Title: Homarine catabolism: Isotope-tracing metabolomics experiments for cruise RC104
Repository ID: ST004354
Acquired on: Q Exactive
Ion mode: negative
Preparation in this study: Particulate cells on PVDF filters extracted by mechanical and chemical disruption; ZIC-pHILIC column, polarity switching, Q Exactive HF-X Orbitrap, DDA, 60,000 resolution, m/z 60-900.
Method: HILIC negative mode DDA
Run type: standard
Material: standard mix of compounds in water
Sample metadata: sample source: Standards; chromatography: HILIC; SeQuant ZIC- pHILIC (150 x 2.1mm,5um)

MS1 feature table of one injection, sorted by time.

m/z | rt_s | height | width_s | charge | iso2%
61.0257 | 201 | 2.6e4 | 78 | - | -
123.0187 | 201 | 2.5e4 | 18 | - | -
84.0271 | 201 | 2.3e4 | 14 | - | -
84.0442 | 201 | 1.9e4 | 14 | - | -
61.0030 | 201 | 1.8e4 | 14 | - | -
147.0303 | 201 | 1.8e4 | 23 | - | -
142.0400 | 201 | 1.7e4 | 21 | - | -
100.0028 | 201 | 1.6e4 | 19 | - | -
176.0821 | 201 | 1.5e4 | 60 | - | -
117.0446 | 201 | 1.4e4 | 18 | - | -
112.0504 | 201 | 1.2e4 | 37 | - | -
248.9730 | 201 | 1.2e4 | 14 | - | -
91.0208 | 203 | 5.1e4 | 36 | - | -
146.0713 | 203 | 4.9e4 | 10 | - | -
228.9760 | 203 | 3.4e4 | 31 | - | -
116.9584 | 203 | 2.8e4 | 79 | - | -
153.9806 | 204 | 4.9e4 | 21 | - | -
272.0824 | 204 | 4.7e4 | 17 | - | -
61.0360 | 204 | 4.5e4 | 28 | - | -
125.0152 | 204 | 3.1e4 | 25 | - | -
309.0060 | 204 | 2.3e4 | 24 | - | -
132.0303 | 204 | 1.6e4 | 17 | - | -
134.0587 | 204 | 1.6e4 | 28 | - | -
211.9125 | 205 | 2.3e4 | 17 | - | -
61.0035 | 205 | 2.0e4 | 21 | - | -
334.1001 | 205 | 1.8e4 | 22 | - | -
284.9428 | 205 | 1.7e4 | 19 | - | -
151.0615 | 205 | 1.5e4 | 16 | - | -
212.3611 | 205 | 1.2e4 | 31 | - | -
281.2484 | 205 | 1.2e4 | 21 | - | -
61.0362 | 206 | 2.5e4 | 12 | - | -
160.0143 | 206 | 1.3e4 | 24 | - | -
97.0395 | 208 | 5.2e4 | 30 | - | -
94.0286 | 208 | 2.4e4 | 19 | - | -
89.0133 | 208 | 2.4e4 | 29 | - | -
122.0712 | 208 | 1.8e4 | 77 | - | -
180.9573 | 208 | 1.4e4 | 17 | - | -
175.0618 | 209 | 4.8e4 | 18 | - | -
158.0463 | 209 | 2.2e4 | 17 | - | -
109.0759 | 209 | 1.7e4 | 18 | - | -
